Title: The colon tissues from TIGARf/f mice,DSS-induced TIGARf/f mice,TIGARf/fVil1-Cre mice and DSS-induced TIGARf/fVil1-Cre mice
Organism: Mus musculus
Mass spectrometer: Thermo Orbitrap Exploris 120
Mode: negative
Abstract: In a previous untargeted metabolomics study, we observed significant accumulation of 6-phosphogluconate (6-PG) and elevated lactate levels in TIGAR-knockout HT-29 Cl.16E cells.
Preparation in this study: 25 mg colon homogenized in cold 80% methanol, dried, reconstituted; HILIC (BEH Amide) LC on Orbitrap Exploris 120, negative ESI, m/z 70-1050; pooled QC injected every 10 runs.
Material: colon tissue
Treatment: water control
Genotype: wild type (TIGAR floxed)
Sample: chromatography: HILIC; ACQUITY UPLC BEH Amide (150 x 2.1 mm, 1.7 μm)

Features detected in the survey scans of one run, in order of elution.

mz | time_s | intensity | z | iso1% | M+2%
215.014 | 273 | 1.3e5 | - | - | -
210.932 | 273 | 1.2e5 | - | - | -
312.908 | 274 | 4.6e5 | 1 | 25 | 43
275.935 | 274 | 2.5e5 | - | - | -
281.014 | 274 | 2.0e5 | - | - | -
122.976 | 274 | 1.7e5 | - | - | -
99.926 | 274 | 1.4e5 | - | - | -
142.973 | 274 | 1.2e5 | - | - | -
252.942 | 274 | 1.1e5 | - | - | -
180.034 | 274 | 6.5e5 | 1 | 6 | -
258.921 | 274 | 3.7e5 | - | - | -
213.017 | 274 | 3.2e5 | - | - | -
330.919 | 274 | 3.1e5 | 1 | 30 | 49
277.931 | 274 | 2.0e5 | - | - | -
199.954 | 274 | 1.7e5 | - | - | -
241.001 | 274 | 1.4e5 | - | - | -
278.928 | 274 | 1.3e5 | - | - | -
154.947 | 274 | 1.2e5 | - | - | -
178.859 | 274 | 2.8e5 | - | - | -
216.965 | 274 | 2.4e5 | - | - | -
276.978 | 274 | 1.6e5 | 1 | 18 | 45
130.889 | 274 | 9.0e5 | 1 | 12 | -
116.929 | 274 | 3.6e5 | - | - | -
232.925 | 274 | 1.7e5 | - | - | -
300.968 | 274 | 1.2e5 | - | - | -
148.864 | 275 | 6.9e5 | - | - | -
169.831 | 275 | 1.7e5 | - | - | -
116.918 | 275 | 1.5e5 | - | - | -
158.909 | 275 | 6.9e5 | - | - | -
262.784 | 275 | 3.6e5 | - | - | -
96.922 | 275 | 3.5e5 | - | - | -
137.987 | 275 | 2.2e5 | - | - | -
158.847 | 275 | 2.0e5 | - | - | -
194.956 | 275 | 2.0e5 | - | - | -
204.825 | 275 | 1.3e5 | - | - | -
186.925 | 275 | 8.2e5 | - | - | -
268.801 | 275 | 4.5e5 | - | - | -
139.897 | 275 | 4.3e5 | - | - | -
270.798 | 275 | 3.2e5 | - | - | -
264.781 | 275 | 3.2e5 | - | - | -
141.895 | 275 | 2.9e5 | - | - | -
260.787 | 275 | 2.3e5 | - | - | -
210.842 | 275 | 2.3e5 | - | - | -
266.804 | 275 | 2.1e5 | - | - | -
150.887 | 275 | 1.8e5 | - | - | -
208.845 | 275 | 1.8e5 | - | - | -
284.775 | 275 | 1.5e5 | - | - | -
75.009 | 275 | 1.4e5 | - | - | -
212.839 | 275 | 1.2e5 | - | - | -
272.795 | 275 | 1.2e5 | - | - | -
201.802 | 276 | 8.9e5 | - | - | -
175.828 | 276 | 6.8e5 | - | - | -
89.024 | 276 | 6.4e5 | - | - | -
193.854 | 276 | 5.3e5 | - | - | -
143.868 | 276 | 4.9e5 | - | - | -
114.921 | 276 | 4.5e5 | - | - | -
330.069 | 276 | 3.8e5 | - | - | -
173.886 | 276 | 3.7e5 | - | - | -
178.823 | 276 | 3.4e5 | - | - | -
258.055 | 276 | 3.0e5 | - | - | -
145.866 | 276 | 2.9e5 | - | - | -
198.908 | 276 | 2.6e5 | - | - | -
71.014 | 276 | 2.4e5 | - | - | -
232.965 | 276 | 2.3e5 | - | - | -
206.975 | 276 | 1.9e5 | - | - | -
147.861 | 276 | 1.8e5 | - | - | -
224.068 | 276 | 1.4e5 | - | - | -
130.992 | 276 | 1.2e5 | - | - | -
225.927 | 276 | 7.3e5 | - | - | -
325.032 | 276 | 3.1e5 | - | - | -
171.831 | 276 | 3.0e5 | - | - | -
157.863 | 276 | 2.4e5 | - | - | -
118.993 | 276 | 2.3e5 | - | - | -
382.990 | 276 | 1.5e5 | - | - | -
217.850 | 276 | 1.4e5 | - | - | -
216.880 | 276 | 9.0e5 | - | - | -
263.889 | 276 | 8.5e5 | - | - | -
119.947 | 276 | 6.5e5 | - | - | -
218.877 | 276 | 5.5e5 | - | - | -
243.882 | 276 | 2.5e5 | - | - | -
256.822 | 276 | 2.3e5 | - | - | -
164.836 | 276 | 2.2e5 | - | - | -
121.944 | 276 | 2.2e5 | - | - | -
223.839 | 276 | 2.2e5 | - | - | -
258.819 | 276 | 2.1e5 | - | - | -
245.879 | 276 | 1.9e5 | - | - | -
253.827 | 276 | 1.8e5 | - | - | -
220.873 | 276 | 1.7e5 | - | - | -
186.864 | 276 | 1.6e5 | - | - | -
265.886 | 276 | 1.4e5 | - | - | -
299.866 | 276 | 1.3e5 | - | - | -
220.845 | 276 | 1.2e5 | - | - | -
245.895 | 276 | 6.0e5 | - | - | -
144.866 | 276 | 5.0e5 | - | - | -
192.856 | 276 | 3.9e5 | - | - | -
146.863 | 276 | 3.1e5 | - | - | -
349.076 | 276 | 2.3e5 | - | - | -
352.050 | 276 | 1.3e5 | - | - | -
187.861 | 276 | 1.2e5 | - | - | -
190.859 | 277 | 5.3e5 | - | - | -
171.885 | 277 | 2.1e5 | - | - | -
244.897 | 277 | 1.4e5 | - | - | -
396.218 | 277 | 2.3e5 | - | - | -
217.878 | 277 | 1.7e5 | - | - | -
132.868 | 278 | 8.2e5 | - | - | -
216.781 | 278 | 2.3e5 | 1 | 12 | 57
184.010 | 278 | 1.3e5 | - | - | -
214.783 | 278 | 2.4e5 | - | - | -
172.821 | 278 | 1.1e5 | - | - | -
169.878 | 278 | 2.6e5 | - | - | -
212.786 | 278 | 1.3e5 | - | - | -
170.824 | 279 | 1.3e5 | - | - | -
201.848 | 279 | 6.1e5 | - | - | -
368.223 | 279 | 1.2e5 | - | - | -
222.952 | 279 | 1.2e5 | - | - | -
266.161 | 280 | 2.2e5 | - | - | -
219.978 | 280 | 2.8e5 | - | - | -
93.021 | 281 | 2.3e5 | - | - | -
152.002 | 281 | 1.7e5 | - | - | -
170.823 | 281 | 1.2e5 | - | - | -
374.992 | 281 | 2.9e5 | - | - | -
524.299 | 282 | 1.3e5 | 1 | 28 | -
245.013 | 282 | 4.6e5 | 1 | 13 | -
118.993 | 283 | 2.3e5 | - | - | -
129.019 | 283 | 1.2e5 | - | - | -
87.009 | 283 | 3.7e5 | - | - | -
213.017 | 283 | 2.1e5 | - | - | -
243.160 | 283 | 1.8e5 | 1 | 15 | -
222.135 | 283 | 1.7e5 | - | - | -
367.099 | 283 | 1.2e5 | 1 | 19 | -
143.991 | 283 | 2.0e5 | - | - | -
160.007 | 283 | 1.6e5 | - | - | -
244.985 | 283 | 1.2e5 | - | - | -
255.026 | 284 | 1.4e5 | - | - | -
120.032 | 284 | 3.7e5 | - | - | -
89.024 | 284 | 3.4e5 | - | - | -
225.015 | 284 | 1.3e5 | - | - | -
119.947 | 285 | 4.2e5 | - | - | -
163.840 | 285 | 3.1e5 | - | - | -
190.859 | 285 | 1.8e5 | - | - | -
243.899 | 285 | 1.8e5 | - | - | -
153.869 | 285 | 1.7e5 | - | - | -
144.866 | 285 | 1.6e5 | - | - | -
192.856 | 285 | 1.3e5 | - | - | -
93.021 | 286 | 2.5e5 | - | - | -
155.866 | 286 | 1.2e5 | - | - | -
172.821 | 286 | 1.2e5 | - | - | -
175.828 | 286 | 3.5e5 | - | - | -
201.848 | 286 | 5.4e5 | - | - | -
165.837 | 286 | 3.3e5 | - | - | -
116.929 | 286 | 3.2e5 | - | - | -
112.922 | 287 | 3.1e5 | - | - | -
178.823 | 287 | 1.5e5 | - | - | -
218.778 | 287 | 1.2e5 | - | - | -
214.783 | 287 | 2.4e5 | - | - | -
123.902 | 287 | 1.8e5 | - | - | -
198.853 | 287 | 1.6e5 | - | - | -
167.878 | 288 | 3.0e5 | - | - | -
119.947 | 289 | 5.1e5 | - | - | -
216.781 | 289 | 2.2e5 | - | - | -
112.922 | 289 | 2.8e5 | - | - | -
89.024 | 289 | 3.5e5 | - | - | -
212.786 | 290 | 1.2e5 | - | - | -
119.947 | 291 | 4.9e5 | - | - | -
283.029 | 291 | 1.2e5 | - | - | -
170.843 | 291 | 1.1e5 | - | - | -
118.993 | 294 | 2.0e5 | - | - | -
120.032 | 294 | 3.7e5 | 1 | 5 | -
87.009 | 294 | 2.5e5 | - | - | -
116.929 | 295 | 3.6e5 | - | - | -
194.878 | 295 | 1.2e5 | - | - | -
189.067 | 295 | 1.2e5 | - | - | -
112.923 | 295 | 2.5e5 | - | - | -
116.973 | 295 | 2.1e5 | - | - | -
120.032 | 296 | 3.5e5 | - | - | -
118.993 | 296 | 2.1e5 | - | - | -
463.012 | 296 | 1.9e5 | - | - | -
242.078 | 296 | 1.8e5 | 1 | 11 | -
93.021 | 297 | 2.3e5 | - | - | -
103.040 | 298 | 6.2e5 | 1 | 5 | -
84.991 | 298 | 1.6e5 | - | - | -
223.020 | 299 | 2.3e5 | 1 | 8 | -
381.009 | 299 | 2.8e5 | - | - | -
387.026 | 299 | 1.3e5 | - | - | -
305.023 | 299 | 2.5e5 | - | - | -
143.991 | 300 | 3.5e5 | - | - | -
243.062 | 300 | 1.2e5 | - | - | -
188.912 | 301 | 4.0e5 | - | - | -
224.888 | 301 | 1.4e5 | - | - | -
222.891 | 301 | 1.2e5 | - | - | -
176.843 | 301 | 1.8e5 | - | - | -
127.957 | 302 | 1.5e5 | - | - | -
172.947 | 302 | 1.3e5 | - | - | -
217.011 | 302 | 1.7e5 | - | - | -
205.963 | 302 | 1.7e5 | - | - | -
217.014 | 302 | 1.1e5 | - | - | -
71.014 | 302 | 3.4e5 | - | - | -
155.952 | 302 | 2.7e5 | - | - | -
241.974 | 302 | 2.1e5 | - | - | -
204.965 | 302 | 2.0e5 | - | - | -
359.027 | 302 | 1.9e5 | - | - | -
389.037 | 302 | 1.5e5 | - | - | -
221.012 | 303 | 6.0e5 | - | - | -
277.024 | 303 | 5.0e5 | 1 | 10 | -
91.029 | 303 | 4.0e5 | - | - | -
115.021 | 303 | 3.8e5 | - | - | -
199.978 | 303 | 2.8e5 | - | - | -
73.030 | 303 | 2.4e5 | - | - | -
307.035 | 303 | 1.5e5 | - | - | -
210.959 | 303 | 1.3e5 | - | - | -
103.040 | 303 | 3.5e5 | - | - | -
99.926 | 303 | 2.8e5 | - | - | -
171.015 | 303 | 2.4e5 | - | - | -
225.958 | 303 | 2.0e5 | - | - | -
203.087 | 303 | 1.3e5 | - | - | -
249.988 | 303 | 1.2e5 | - | - | -
146.983 | 303 | 3.0e5 | - | - | -
257.984 | 303 | 2.4e5 | - | - | -
190.910 | 303 | 1.9e5 | - | - | -
174.962 | 303 | 1.6e5 | - | - | -
178.843 | 303 | 1.2e5 | - | - | -
329.017 | 304 | 2.4e5 | - | - | -
120.032 | 304 | 3.9e5 | - | - | -
118.993 | 304 | 2.2e5 | - | - | -
263.097 | 305 | 4.4e5 | - | - | -
184.062 | 305 | 1.7e5 | - | - | -
154.051 | 305 | 5.1e5 | 1 | 9 | -
119.947 | 305 | 2.8e5 | - | - | -
110.061 | 305 | 1.2e5 | - | - | -
116.929 | 305 | 2.9e5 | - | - | -
279.062 | 306 | 1.8e5 | 1 | 21 | -
376.086 | 306 | 5.7e5 | 1 | 15 | -
327.094 | 306 | 3.0e5 | 1 | 13 | -
222.098 | 306 | 2.2e5 | - | - | -
301.070 | 306 | 1.7e5 | - | - | -
258.075 | 306 | 1.6e5 | - | - | -
118.993 | 307 | 2.1e5 | - | - | -
93.021 | 307 | 2.4e5 | - | - | -
217.961 | 307 | 1.5e5 | - | - | -
348.104 | 307 | 1.2e5 | - | - | -
223.954 | 307 | 2.0e5 | - | - | -
210.038 | 308 | 1.2e5 | - | - | -
203.023 | 308 | 1.9e5 | - | - | -
381.009 | 308 | 2.8e5 | - | - | -
119.947 | 308 | 2.8e5 | - | - | -
84.991 | 308 | 1.5e5 | - | - | -
180.028 | 308 | 8.6e5 | 1 | 7 | -
219.039 | 308 | 7.6e5 | 1 | 9 | -
256.014 | 308 | 2.8e5 | - | - | -
274.984 | 308 | 1.6e5 | - | - | -
155.983 | 308 | 1.2e5 | - | - | -
338.017 | 308 | 1.1e5 | - | - | -
119.035 | 309 | 1.2e5 | - | - | -
125.024 | 309 | 1.2e5 | - | - | -
221.067 | 309 | 2.5e5 | 1 | 13 | -
218.958 | 309 | 2.1e5 | - | - | -
198.976 | 310 | 1.2e5 | - | - | -
99.028 | 310 | 7.1e5 | - | - | -
118.993 | 310 | 2.3e5 | - | - | -
120.032 | 310 | 3.6e5 | - | - | -
305.023 | 310 | 3.2e5 | 1 | 11 | -
463.012 | 311 | 1.5e5 | - | - | -
357.061 | 312 | 5.0e5 | 1 | 20 | -
116.973 | 312 | 2.1e5 | - | - | -
379.043 | 312 | 1.6e5 | 1 | 18 | -
387.026 | 312 | 1.4e5 | - | - | -
100.004 | 313 | 1.7e5 | - | - | -
120.032 | 313 | 3.3e5 | - | - | -
93.021 | 314 | 1.8e5 | - | - | -
202.987 | 314 | 1.3e5 | - | - | -
120.032 | 314 | 3.3e5 | - | - | -
116.929 | 314 | 2.1e5 | - | - | -
189.041 | 314 | 2.4e5 | - | - | -
119.017 | 315 | 3.5e5 | - | - | -
213.017 | 315 | 1.9e5 | - | - | -
73.029 | 316 | 2.7e5 | - | - | -
112.923 | 316 | 1.9e5 | - | - | -
276.073 | 316 | 1.7e5 | - | - | -
210.017 | 316 | 1.2e5 | - | - | -
87.009 | 316 | 7.0e5 | - | - | -
188.020 | 316 | 3.2e5 | 1 | 8 | -
118.993 | 316 | 2.6e5 | - | - | -
287.994 | 316 | 3.6e5 | - | - | -
116.929 | 316 | 2.6e5 | - | - | -
93.021 | 316 | 2.2e5 | - | - | -
282.084 | 316 | 1.9e5 | - | - | -
177.040 | 316 | 1.6e5 | - | - | -
283.029 | 316 | 1.5e5 | 1 | 24 | -
72.993 | 316 | 1.4e5 | - | - | -
83.025 | 316 | 2.1e5 | - | - | -
117.019 | 316 | 1.6e5 | - | - | -
120.032 | 317 | 3.7e5 | - | - | -
130.051 | 317 | 1.8e5 | - | - | -
84.991 | 317 | 1.5e5 | - | - | -
158.939 | 317 | 5.8e5 | - | - | -
111.020 | 318 | 4.5e5 | - | - | -
119.017 | 318 | 4.0e5 | - | - | -
75.009 | 318 | 2.3e5 | - | - | -
132.868 | 318 | 2.1e5 | - | - | -
221.031 | 318 | 1.4e5 | - | - | -
116.929 | 318 | 2.6e5 | - | - | -
118.993 | 318 | 2.6e5 | - | - | -
120.032 | 319 | 3.5e5 | - | - | -
93.021 | 320 | 2.3e5 | - | - | -
116.035 | 320 | 2.0e5 | - | - | -
143.991 | 320 | 6.1e5 | - | - | -
132.868 | 321 | 1.8e5 | - | - | -
222.098 | 321 | 1.4e5 | - | - | -
119.947 | 321 | 2.0e5 | - | - | -
118.993 | 322 | 2.3e5 | - | - | -
143.991 | 322 | 6.3e5 | 1 | 3 | -
119.017 | 322 | 2.8e5 | - | - | -
236.971 | 322 | 4.6e5 | - | - | -
120.032 | 322 | 3.4e5 | - | - | -
244.965 | 322 | 2.9e5 | 1 | 8 | -
112.922 | 322 | 1.7e5 | - | - | -
240.970 | 323 | 7.4e5 | - | - | -
242.967 | 323 | 4.4e5 | - | - | -
119.017 | 323 | 3.2e5 | - | - | -
125.043 | 323 | 1.4e5 | - | - | -
174.992 | 323 | 3.1e5 | - | - | -
231.978 | 323 | 1.3e5 | - | - | -
232.975 | 323 | 1.7e5 | - | - | -
218.103 | 324 | 8.4e5 | 1 | 11 | -
101.024 | 324 | 1.9e5 | - | - | -
88.040 | 324 | 1.5e5 | - | - | -
219.007 | 324 | 1.3e5 | - | - | -
120.032 | 324 | 3.6e5 | - | - | -
299.006 | 324 | 7.5e5 | - | - | -
478.986 | 324 | 1.8e5 | 1 | 18 | -
396.983 | 324 | 1.6e5 | - | - | -
220.996 | 325 | 2.4e5 | - | - | -
93.021 | 325 | 1.9e5 | - | - | -
103.040 | 325 | 1.9e5 | - | - | -
494.960 | 326 | 1.3e5 | - | - | -
120.032 | 326 | 3.3e5 | 1 | 7 | -
87.020 | 326 | 2.7e5 | - | - | -
103.040 | 326 | 2.7e5 | - | - | -
89.024 | 327 | 9.9e5 | - | - | -
98.025 | 327 | 7.2e5 | - | - | -
221.067 | 327 | 3.5e5 | - | - | -
257.043 | 327 | 3.2e5 | - | - | -
284.062 | 327 | 2.5e5 | 1 | 11 | -
113.024 | 327 | 2.3e5 | - | - | -
112.922 | 327 | 1.7e5 | - | - | -
111.020 | 327 | 2.1e5 | - | - | -
231.946 | 327 | 1.1e5 | - | - | -
162.982 | 327 | 1.6e5 | - | - | -
183.027 | 328 | 3.6e5 | - | - | -
118.993 | 328 | 2.4e5 | - | - | -
266.115 | 328 | 1.7e5 | 1 | 14 | -
531.351 | 328 | 3.1e5 | 1 | 30 | -
119.947 | 328 | 1.7e5 | - | - | -
186.002 | 328 | 2.9e5 | - | - | -
89.024 | 329 | 9.8e5 | - | - | -
119.017 | 329 | 2.7e5 | - | - | -
154.037 | 329 | 2.2e5 | - | - | -
118.993 | 329 | 2.2e5 | - | - | -
120.032 | 330 | 3.4e5 | 1 | 7 | -
126.020 | 330 | 1.6e5 | - | - | -
229.008 | 330 | 1.4e5 | - | - | -
144.030 | 331 | 2.1e5 | - | - | -
116.973 | 332 | 1.8e5 | - | - | -
138.042 | 332 | 5.2e5 | 1 | 5 | -
181.048 | 332 | 9.8e5 | 1 | 6 | -
139.026 | 332 | 1.7e5 | - | - | -
96.020 | 332 | 1.4e5 | - | - | -
143.991 | 333 | 5.7e5 | - | - | -
172.958 | 333 | 1.9e5 | - | - | -
341.083 | 334 | 8.3e5 | 1 | 11 | -
162.940 | 334 | 4.4e5 | - | - | -
314.065 | 334 | 3.7e5 | - | - | -
154.947 | 334 | 1.8e5 | - | - | -
75.009 | 334 | 3.1e5 | - | - | -
757.519 | 334 | 3.0e5 | 1 | 39 | -
196.994 | 334 | 1.4e5 | - | - | -
730.500 | 334 | 1.2e5 | 1 | 34 | -
244.083 | 334 | 6.3e5 | 1 | 10 | -
498.355 | 334 | 3.4e5 | 1 | 21 | -
83.025 | 334 | 2.2e5 | - | - | -
99.009 | 334 | 2.1e5 | - | - | -
93.021 | 334 | 2.0e5 | - | - | -
470.323 | 334 | 1.8e5 | 1 | 27 | -
204.078 | 334 | 1.2e5 | - | - | -
140.035 | 335 | 7.7e5 | 1 | 8 | -
119.017 | 335 | 6.2e5 | - | - | -
754.545 | 335 | 4.2e5 | 1 | 39 | -
170.046 | 335 | 3.3e5 | - | - | -
184.062 | 335 | 3.2e5 | - | - | -
154.051 | 335 | 2.4e5 | - | - | -
249.150 | 335 | 2.1e5 | 1 | 18 | -
263.097 | 335 | 1.9e5 | - | - | -
113.024 | 335 | 1.7e5 | - | - | -
403.000 | 335 | 1.7e5 | - | - | -
125.024 | 335 | 1.2e5 | - | - | -
242.103 | 335 | 1.1e5 | - | - | -
89.024 | 335 | 7.6e5 | - | - | -
467.349 | 335 | 2.2e5 | - | - | -
276.109 | 335 | 1.3e5 | - | - | -
159.965 | 335 | 6.2e5 | - | - | -
